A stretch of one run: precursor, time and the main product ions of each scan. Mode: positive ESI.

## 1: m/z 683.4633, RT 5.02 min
**abundant, 50-100%** 625.4077, 683.4614
**less abundant, 15-50%** 642.4351
**low abundance, 0-15%** 59.0621, 385.2933, 505.3502

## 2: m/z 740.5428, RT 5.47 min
**abundant, 50-100%** 653.4382, 711.4910, 740.5406
**less abundant, 15-50%** 340.3550, 533.3804, 670.4628
**low abundance, 0-15%** 88.1134, 350.3428, 362.3447, 413.3254, 515.3718

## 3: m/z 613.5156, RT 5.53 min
**abundant, 50-100%** 613.5181
**less abundant, 15-50%** 327.2897
**low abundance, 0-15%** 203.1793, 223.0620, 225.0424, 297.0808, 298.0835, 299.0611, 300.0608, 355.0706, 356.0691, 373.0848, 374.0797, 596.1315

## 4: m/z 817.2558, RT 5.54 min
**abundant, 50-100%** 804.2614, 817.2565
**less abundant, 15-50%** 59.0627
**low abundance, 0-15%** 613.5165

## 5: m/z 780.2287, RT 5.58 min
**abundant, 50-100%** 780.2239
**less abundant, 15-50%** 357.0662, 373.0976, 427.3756, 745.1881
**low abundance, 0-15%** 203.1270, 301.0583, 355.0681, 371.1004, 372.1008, 374.0995, 375.0925, 431.0828, 447.1137

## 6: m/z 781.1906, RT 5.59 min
**abundant, 50-100%** 781.1906
**less abundant, 15-50%** 357.0653, 373.0955, 745.1868
**low abundance, 0-15%** 301.0592, 358.0652, 361.0226, 372.0996, 374.0966, 375.0939, 427.3768, 431.0842, 447.1165, 449.1134

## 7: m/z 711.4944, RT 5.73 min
**abundant, 50-100%** 653.4388, 698.4979, 711.4930
**less abundant, 15-50%** 670.4639
**low abundance, 0-15%** 59.0625, 413.3259, 533.3811

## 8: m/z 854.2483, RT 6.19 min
**abundant, 50-100%** 854.2476
**low abundance, 0-15%** 355.0690, 356.0701, 357.0674, 358.0675, 371.1002, 372.1008, 373.0983, 374.0992, 431.0860, 447.1170, 681.4691, 698.4965, 819.2067

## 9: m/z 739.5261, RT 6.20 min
**abundant, 50-100%** 556.5023, 680.4958
**less abundant, 15-50%** 59.0626
**low abundance, 0-15%** 146.9827, 534.5177

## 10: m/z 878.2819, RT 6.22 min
**abundant, 50-100%** 773.5275, 878.2791
**less abundant, 15-50%** 739.5685
**low abundance, 0-15%** 195.0020, 579.5308, 680.4954

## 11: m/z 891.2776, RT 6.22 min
**abundant, 50-100%** 878.2795, 891.2737
**less abundant, 15-50%** 773.5256
**low abundance, 0-15%** 59.0625, 739.5659

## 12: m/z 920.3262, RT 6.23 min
**abundant, 50-100%** 878.2794, 891.2720
**less abundant, 15-50%** 773.5293

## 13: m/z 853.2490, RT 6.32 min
**abundant, 50-100%** 850.2509, 853.2459
**less abundant, 15-50%** 355.0708, 371.1006, 445.1197, 579.5332
**low abundance, 0-15%** 299.0615, 357.0670, 359.0282, 373.0909, 429.0887, 503.1076, 815.2130, 818.2108

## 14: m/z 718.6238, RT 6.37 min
**abundant, 50-100%** 184.0737
**less abundant, 15-50%** 185.0768

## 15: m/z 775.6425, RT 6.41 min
**abundant, 50-100%** 717.5900, 739.5718
**less abundant, 15-50%** 184.0735, 556.5055, 680.4989
**low abundance, 0-15%** 775.6422

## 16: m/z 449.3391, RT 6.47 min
**abundant, 50-100%** 59.0627, 436.3398
**less abundant, 15-50%** 149.0227, 391.2827, 449.3364
**low abundance, 0-15%** 167.0333, 279.1588

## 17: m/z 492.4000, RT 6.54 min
**abundant, 50-100%** 149.0228
**less abundant, 15-50%** 391.2822
**low abundance, 0-15%** 102.1275, 167.0331, 191.0699, 209.0791, 279.1583, 363.1709, 475.2948, 492.4012

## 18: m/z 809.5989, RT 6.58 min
**abundant, 50-100%** 739.5709
**less abundant, 15-50%** 556.5029, 579.5329, 680.4968
**low abundance, 0-15%** 792.5743

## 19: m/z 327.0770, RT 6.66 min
**abundant, 50-100%** 149.0221, 219.0548, 279.0934
**less abundant, 15-50%** 177.0432, 195.0186, 195.0523, 209.0763, 219.0901, 237.0653, 327.0786
**low abundance, 0-15%** 177.0035, 237.0963, 279.1575, 279.1909

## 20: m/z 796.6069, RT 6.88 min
**abundant, 50-100%** 579.5334
**less abundant, 15-50%** 607.5645
**low abundance, 0-15%** 694.5357

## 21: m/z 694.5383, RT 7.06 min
**abundant, 50-100%** 579.5330
**less abundant, 15-50%** 694.5361
**low abundance, 0-15%** 574.5150, 610.5864

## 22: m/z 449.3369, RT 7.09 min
**abundant, 50-100%** 149.0232
**less abundant, 15-50%** 59.0623, 391.2838
**low abundance, 0-15%** 167.0340, 191.0701, 209.0810, 279.1593, 449.3375

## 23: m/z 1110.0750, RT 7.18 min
**abundant, 50-100%** 558.5415, 1110.0654
**less abundant, 15-50%** 534.5228
**low abundance, 0-15%** 552.5312, 1104.0562

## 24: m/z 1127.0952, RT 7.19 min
**abundant, 50-100%** 574.5139, 575.5177
**low abundance, 0-15%** 558.5408, 1110.0653

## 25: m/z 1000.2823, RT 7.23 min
**abundant, 50-100%** 1000.2860
**low abundance, 0-15%** 355.0708, 356.0717, 357.0687, 371.1022, 372.1027, 373.0999, 429.0893, 430.0898, 431.0878, 445.1205, 447.1187, 965.2518, 998.2880

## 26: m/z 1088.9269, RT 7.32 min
**abundant, 50-100%** 537.3944
**less abundant, 15-50%** 574.5160, 579.5333, 1088.9204
**low abundance, 0-15%** 720.5514

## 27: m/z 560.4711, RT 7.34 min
**abundant, 50-100%** 537.3938
**less abundant, 15-50%** 515.4109, 560.4698
**low abundance, 0-15%** 329.2144, 532.4404

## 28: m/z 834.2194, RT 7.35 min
**abundant, 50-100%** 742.5352
**less abundant, 15-50%** 371.1013, 834.2192
**low abundance, 0-15%** 355.0697, 429.0885, 445.1198, 537.3928, 560.4708, 579.5336, 601.5146, 699.4972

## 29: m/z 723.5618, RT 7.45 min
**abundant, 50-100%** 582.5427, 723.5606
**less abundant, 15-50%** 580.5357, 581.5391

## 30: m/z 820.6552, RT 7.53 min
**abundant, 50-100%** 762.5977
**less abundant, 15-50%** 820.6498
**low abundance, 0-15%** 184.0733

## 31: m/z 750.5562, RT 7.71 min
**abundant, 50-100%** 750.5571
**less abundant, 15-50%** 663.4508, 708.5098
**low abundance, 0-15%** 88.1138, 439.2039, 495.2635, 551.3250, 579.5328, 607.3896, 685.4321, 694.5337

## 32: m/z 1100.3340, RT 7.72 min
**abundant, 50-100%** 1072.3052
**less abundant, 15-50%** 355.0698, 371.1017, 1100.3368
**low abundance, 0-15%** 299.0608, 359.0287, 429.0882, 445.1199, 503.1069, 1037.2656

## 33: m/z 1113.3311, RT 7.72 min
**abundant, 50-100%** 1113.3309
**less abundant, 15-50%** 1072.3049, 1100.3350
**low abundance, 0-15%** 59.0630, 371.1016, 429.0876, 445.1180, 1037.2657

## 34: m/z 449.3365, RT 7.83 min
**abundant, 50-100%** 59.0628, 149.0232, 413.2650
**less abundant, 15-50%** 167.0331, 391.2828
**low abundance, 0-15%** 191.0688, 209.0809, 279.1593, 301.1396, 436.3379, 449.3368

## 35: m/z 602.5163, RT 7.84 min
**abundant, 50-100%** 264.2673, 413.2668, 552.5394
**less abundant, 15-50%** 383.3165, 391.2830, 411.3485, 439.3805, 534.5251, 573.4691
**low abundance, 0-15%** 279.1592, 327.2538, 436.3378, 449.3353, 600.5275

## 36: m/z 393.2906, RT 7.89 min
**abundant, 50-100%** 149.0226, 150.0266, 219.0565, 279.0921
**less abundant, 15-50%** 151.0280, 177.0425, 195.0171, 195.0530, 219.0884, 237.0650, 237.1003, 393.2908
**low abundance, 0-15%** 167.0348, 168.0368

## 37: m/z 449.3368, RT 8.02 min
**abundant, 50-100%** 413.2659
**less abundant, 15-50%** 59.0618, 149.0225, 391.2828
**low abundance, 0-15%** 167.0344, 209.0811, 279.1600, 301.1404, 449.3423

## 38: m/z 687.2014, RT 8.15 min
**abundant, 50-100%** 419.3501, 475.4138, 548.5006, 589.5307, 687.2000
**low abundance, 0-15%** 149.0581, 360.0309, 431.0906

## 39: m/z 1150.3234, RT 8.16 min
**abundant, 50-100%** 1150.3219
**less abundant, 15-50%** 475.4120, 687.1996
**low abundance, 0-15%** 355.0688, 357.0651, 371.1003, 373.0995, 419.3505, 430.0863, 431.0863, 447.1156, 548.5005, 589.5250, 1115.2799

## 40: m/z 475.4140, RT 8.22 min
**abundant, 50-100%** 149.0578
**less abundant, 15-50%** 163.1094, 167.0713, 419.3509
**low abundance, 0-15%** 107.0485, 121.0629, 205.1214

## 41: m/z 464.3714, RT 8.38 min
**abundant, 50-100%** 149.0224, 150.0260, 151.0285
**less abundant, 15-50%** 74.0975, 167.0365, 210.0823, 393.2901
**low abundance, 0-15%** 168.0361, 169.0429, 192.0184, 209.0806, 211.0864, 281.1650, 393.2097

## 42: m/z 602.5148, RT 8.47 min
**abundant, 50-100%** 149.0221
**less abundant, 15-50%** 88.1128, 212.1167, 602.5124
**low abundance, 0-15%** 167.0298, 191.0686, 209.0816

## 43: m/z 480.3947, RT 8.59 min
**abundant, 50-100%** 88.1119, 480.3900
**less abundant, 15-50%** 89.1157, 409.0008
**low abundance, 0-15%** 90.1220

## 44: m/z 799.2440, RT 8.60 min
**abundant, 50-100%** 799.2447
**less abundant, 15-50%** 59.0623
**low abundance, 0-15%** 149.0229, 150.0243, 167.0349, 279.1624, 391.2812, 392.2857, 480.3040, 480.3923, 480.4475, 737.4246

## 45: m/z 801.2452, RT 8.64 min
**abundant, 50-100%** 149.0229, 478.3885
**less abundant, 15-50%** 391.2844
**low abundance, 0-15%** 59.0628, 167.0322, 191.0688, 209.0803, 279.1576, 801.2400

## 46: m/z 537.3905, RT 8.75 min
**abundant, 50-100%** 515.4114, 537.3930
**less abundant, 15-50%** 329.2134
**low abundance, 0-15%** 143.0161, 161.0285, 347.2268, 532.3837, 532.4375

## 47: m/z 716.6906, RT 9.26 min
**abundant, 50-100%** 640.6270, 716.6902
**less abundant, 15-50%** 59.0627
**low abundance, 0-15%** 360.3519

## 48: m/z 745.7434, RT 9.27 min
**abundant, 50-100%** 716.6897
**less abundant, 15-50%** 88.1125, 640.6256, 745.7404

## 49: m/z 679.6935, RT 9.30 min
**abundant, 50-100%** 642.6324
**less abundant, 15-50%** 644.6384
**low abundance, 0-15%** 360.3519, 361.3542, 362.3568, 641.6282

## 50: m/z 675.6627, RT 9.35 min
**abundant, 50-100%** 360.3511, 640.6240
**less abundant, 15-50%** 675.6621
**low abundance, 0-15%** 642.2780, 658.6370

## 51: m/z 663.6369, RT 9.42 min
**abundant, 50-100%** 640.6262
**less abundant, 15-50%** 360.3504
**low abundance, 0-15%** 663.6387

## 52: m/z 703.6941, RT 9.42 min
**abundant, 50-100%** 640.6265, 703.6927
**less abundant, 15-50%** 663.6409
**low abundance, 0-15%** 360.3527, 607.3843, 663.4535

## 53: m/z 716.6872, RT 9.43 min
**abundant, 50-100%** 703.6945
**less abundant, 15-50%** 59.0622, 640.6266, 716.6874
**low abundance, 0-15%** 360.3498, 663.6411

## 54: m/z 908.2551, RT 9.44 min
**abundant, 50-100%** 906.2568, 908.2557
**less abundant, 15-50%** 429.0874
**low abundance, 0-15%** 239.0944, 299.0616, 355.0697, 359.0279, 430.0887, 431.0855, 703.6970, 716.6880

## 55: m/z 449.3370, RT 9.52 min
**abundant, 50-100%** 59.0625, 149.0221
**less abundant, 15-50%** 150.0277, 167.0333, 436.3451
**low abundance, 0-15%** 151.0285, 279.1765, 281.1697, 393.2921

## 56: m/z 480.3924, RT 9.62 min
**abundant, 50-100%** 88.1127, 350.3391
**less abundant, 15-50%** 89.1155
**low abundance, 0-15%** 220.9821, 223.0716, 262.8998, 263.8985, 265.9775, 271.9201, 279.2274, 286.8942, 307.9540, 350.2276, 350.2800

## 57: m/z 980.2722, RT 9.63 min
**abundant, 50-100%** 980.2767
**low abundance, 0-15%** 239.0944, 291.2310, 295.1025, 299.0613, 355.0688, 359.0273, 369.1215, 415.0363, 429.0880, 503.1068, 655.4918, 963.2496, 963.7266

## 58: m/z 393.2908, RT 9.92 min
**abundant, 50-100%** 149.0230, 150.0271
**less abundant, 15-50%** 151.0265, 167.0330, 169.0365, 261.1290, 393.2878
**low abundance, 0-15%** 57.0711, 71.0902, 72.0995, 122.0357, 168.0361, 261.1161

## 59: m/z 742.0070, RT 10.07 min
**abundant, 50-100%** 742.0077
**less abundant, 15-50%** 577.8508
**low abundance, 0-15%** 659.9274

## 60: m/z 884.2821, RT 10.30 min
**abundant, 50-100%** 884.2804
**less abundant, 15-50%** 579.8210, 580.8268
**low abundance, 0-15%** 578.8126, 581.8329, 582.8374, 610.8686, 611.8777, 612.8838, 613.8900

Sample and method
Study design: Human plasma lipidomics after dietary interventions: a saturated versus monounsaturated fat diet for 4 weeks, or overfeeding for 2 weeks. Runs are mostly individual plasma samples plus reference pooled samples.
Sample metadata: run type: pooled QC
Dataset: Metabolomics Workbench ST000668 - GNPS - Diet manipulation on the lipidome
